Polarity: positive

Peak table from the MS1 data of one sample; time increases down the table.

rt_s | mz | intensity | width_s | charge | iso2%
687 | 102.092 | 1.3e1 | 3 | - | -
688 | 635.222 | 2.7e1 | 4 | - | -
688 | 568.243 | 1.6e1 | 4 | - | -
688 | 112.521 | 1.2e1 | 12 | - | -
688 | 637.218 | 1.1e1 | 5 | - | -
688 | 101.513 | 8.1e0 | 8 | - | -
689 | 130.970 | 1.9e1 | 11 | - | -
689 | 619.280 | 1.7e1 | 9 | - | -
689 | 156.988 | 1.1e1 | 3 | - | -
690 | 452.252 | 2.8e1 | 3 | - | -
690 | 243.221 | 1.1e1 | 9 | - | -
690 | 497.324 | 2.3e1 | 7 | - | -
691 | 560.396 | 2.4e1 | 3 | - | -
691 | 184.988 | 2.1e1 | 3 | - | -
691 | 259.220 | 1.6e1 | 5 | - | -
691 | 165.998 | 9.8e0 | 3 | - | -
691 | 543.792 | 6.1e0 | 4 | - | -
691 | 354.286 | 4.6e1 | 13 | - | -
691 | 186.972 | 2.5e1 | 4 | - | -
691 | 278.628 | 9.1e0 | 7 | - | -
692 | 532.360 | 4.5e1 | 9 | 1 | -
692 | 113.973 | 4.0e1 | 4 | - | -
692 | 261.228 | 3.5e1 | 9 | - | -
692 | 201.015 | 2.2e1 | 8 | - | -
692 | 598.333 | 1.2e1 | 5 | - | -
692 | 337.286 | 4.8e1 | 6 | - | -
693 | 597.319 | 2.6e1 | 6 | - | -
693 | 100.016 | 1.2e1 | 12 | - | -
693 | 279.238 | 1.0e1 | 3 | - | -
693 | 114.019 | 7.1e0 | 3 | - | -
693 | 139.996 | 3.4e1 | 11 | - | -
693 | 293.218 | 6.8e0 | 4 | - | -
693 | 101.506 | 6.1e0 | 4 | - | -
694 | 113.021 | 1.7e1 | 24 | - | -
694 | 158.971 | 4.5e1 | 9 | - | -
694 | 143.966 | 2.5e1 | 9 | - | -
694 | 461.305 | 6.1e0 | 5 | - | -
695 | 115.968 | 2.0e1 | 4 | - | -
695 | 559.193 | 1.7e1 | 5 | - | -
695 | 112.526 | 1.6e1 | 4 | - | -
